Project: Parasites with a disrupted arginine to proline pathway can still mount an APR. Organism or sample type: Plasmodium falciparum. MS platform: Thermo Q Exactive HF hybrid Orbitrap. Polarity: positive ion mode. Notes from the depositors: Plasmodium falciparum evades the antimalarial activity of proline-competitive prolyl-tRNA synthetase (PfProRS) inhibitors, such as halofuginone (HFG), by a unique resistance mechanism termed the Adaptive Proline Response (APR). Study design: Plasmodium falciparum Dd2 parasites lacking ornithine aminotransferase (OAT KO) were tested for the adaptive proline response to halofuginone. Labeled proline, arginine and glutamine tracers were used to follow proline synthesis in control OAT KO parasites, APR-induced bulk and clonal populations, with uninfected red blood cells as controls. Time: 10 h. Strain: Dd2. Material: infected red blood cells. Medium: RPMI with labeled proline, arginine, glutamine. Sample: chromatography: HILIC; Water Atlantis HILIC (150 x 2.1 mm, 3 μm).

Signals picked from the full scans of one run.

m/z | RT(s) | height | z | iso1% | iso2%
74.096 | 491 | 2.1e6 | - | - | -
144.982 | 491 | 7.1e5 | - | - | -
164.930 | 492 | 8.7e5 | - | - | -
226.951 | 492 | 8.5e5 | - | - | -
152.093 | 492 | 6.0e5 | - | - | -
196.170 | 493 | 3.7e6 | - | - | -
163.133 | 493 | 4.8e5 | - | - | -
171.149 | 493 | 4.0e5 | - | - | -
158.027 | 493 | 1.7e6 | - | - | -
152.093 | 494 | 1.3e6 | - | - | -
118.086 | 494 | 5.2e5 | - | - | -
90.977 | 494 | 9.4e5 | - | - | -
135.067 | 494 | 6.0e5 | - | - | -
141.000 | 494 | 6.2e5 | - | - | -
144.982 | 494 | 7.4e5 | - | - | -
158.027 | 495 | 1.8e6 | - | - | -
147.076 | 495 | 6.6e5 | - | - | -
196.169 | 495 | 3.6e6 | - | - | -
117.068 | 495 | 1.4e6 | - | - | -
130.159 | 495 | 5.9e5 | - | - | -
118.065 | 496 | 6.1e5 | - | - | -
158.027 | 496 | 1.7e6 | - | - | -
216.085 | 496 | 1.2e6 | - | - | -
277.061 | 496 | 2.4e6 | - | - | -
90.977 | 497 | 6.8e5 | - | - | -
118.086 | 497 | 5.4e5 | - | - | -
196.170 | 497 | 3.5e6 | - | - | -
74.096 | 497 | 2.0e6 | - | - | -
187.225 | 497 | 1.2e6 | - | - | -
142.948 | 497 | 1.1e6 | - | - | -
219.134 | 497 | 7.0e5 | 1 | 12 | -
164.930 | 497 | 6.9e5 | - | - | -
117.074 | 497 | 1.3e6 | 1 | 8 | -
203.139 | 497 | 8.6e5 | - | - | -
160.034 | 497 | 7.9e5 | - | - | -
247.174 | 498 | 5.1e5 | - | - | -
158.027 | 498 | 2.0e6 | - | - | -
354.168 | 498 | 4.0e5 | - | - | -
100.076 | 498 | 3.6e6 | - | - | -
196.170 | 498 | 3.8e6 | - | - | -
